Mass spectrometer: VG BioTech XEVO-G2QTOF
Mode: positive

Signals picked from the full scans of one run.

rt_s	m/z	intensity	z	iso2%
287	481.189	3.7e1	-	-
288	509.187	1.2e2	1	-
288	649.222	3.4e2	-	-
291	834.288	3.4e2	-	-
293	648.219	3.9e2	-	-
293	630.200	6.3e1	-	-
294	650.224	8.9e1	-	-
305	509.181	2.0e2	-	-
305	527.192	1.2e2	-	-
305	510.192	4.0e1	-	-
306	608.157	7.5e1	-	-
307	493.173	8.7e1	-	-
310	511.183	1.0e2	-	-
311	509.182	7.4e2	-	-
311	510.195	1.2e2	-	-
314	187.107	2.5e1	-	-
315	509.179	9.5e2	1	-
316	173.092	2.9e1	-	-
319	475.173	1.3e2	-	-
320	493.184	4.3e2	-	-
326	565.207	4.7e2	-	-
327	565.215	4.1e2	-	-
327	566.214	1.3e2	-	-
330	527.203	3.2e2	-	-
331	509.180	3.5e2	-	-
331	485.180	5.4e1	-	-
331	481.184	2.5e2	1	-
332	527.193	1.3e3	1	-
333	510.191	9.1e1	-	-
334	463.179	1.2e2	-	-
341	511.195	7.8e1	-	-
344	511.203	1.5e2	-	-
348	598.197	6.5e1	-	-
352	493.188	3.0e2	-	-
353	609.163	4.8e2	-	-
353	483.202	1.2e3	1	5
353	591.159	9.8e1	-	-
353	610.191	6.9e1	-	-
354	447.172	5.4e1	-	-
354	511.209	1.3e2	-	-
356	610.168	1.1e2	-	-
362	491.175	4.0e2	-	-
362	171.080	5.0e1	-	-
363	509.168	1.4e2	-	-
363	509.185	2.8e2	1	-
363	491.165	2.3e2	-	-
378	707.362	1.5e2	-	-
378	708.380	4.7e1	-	-
378	255.204	2.3e1	-	-
382	510.182	1.0e2	-	-
385	465.217	1.4e2	-	-
385	465.232	7.6e1	-	-
397	493.184	2.9e2	-	-
462	475.181	5.3e1	-	-
462	341.160	4.0e1	-	-
463	511.195	8.6e2	1	-
463	493.182	5.4e2	-	-
463	495.183	4.0e1	-	-
463	494.192	2.2e2	-	-
463	475.167	8.4e1	-	-
464	512.193	2.3e2	-	-
464	143.086	4.0e1	-	-
465	495.192	6.4e1	-	-
465	433.173	1.8e1	-	-
654	109.102	5.3e1	-	-
654	267.271	1.3e2	-	-
667	247.243	1.0e2	-	-
668	97.100	4.9e1	-	-
674	101.069	6.3e1	-	-
676	111.085	9.5e1	-	-
681	111.079	9.5e1	-	-
681	142.122	5.6e2	1	-
684	607.289	1.2e3	-	-
685	606.273	1.5e2	-	-
689	101.065	4.9e1	-	-
691	142.119	3.0e2	-	-
694	101.071	4.8e1	-	-
699	143.127	1.1e2	-	-
702	142.122	4.3e2	-	-
706	143.123	7.1e1	-	-
708	101.067	6.3e1	-	-
711	111.081	8.8e1	-	-
717	142.122	4.6e2	-	-
729	84.078	2.2e1	-	-
731	143.125	6.7e1	-	-
732	101.074	1.1e2	-	-
732	111.081	7.0e1	-	-
747	142.122	5.2e2	1	-
748	111.077	6.5e1	-	-
753	101.074	2.1e1	-	-
761	111.078	6.6e1	-	-
764	143.126	7.7e1	-	-
770	112.015	1.2e2	-	-
807	97.970	4.5e1	-	-
816	97.969	4.9e1	-	-
842	97.968	4.6e1	-	-
877	97.971	6.4e1	-	-
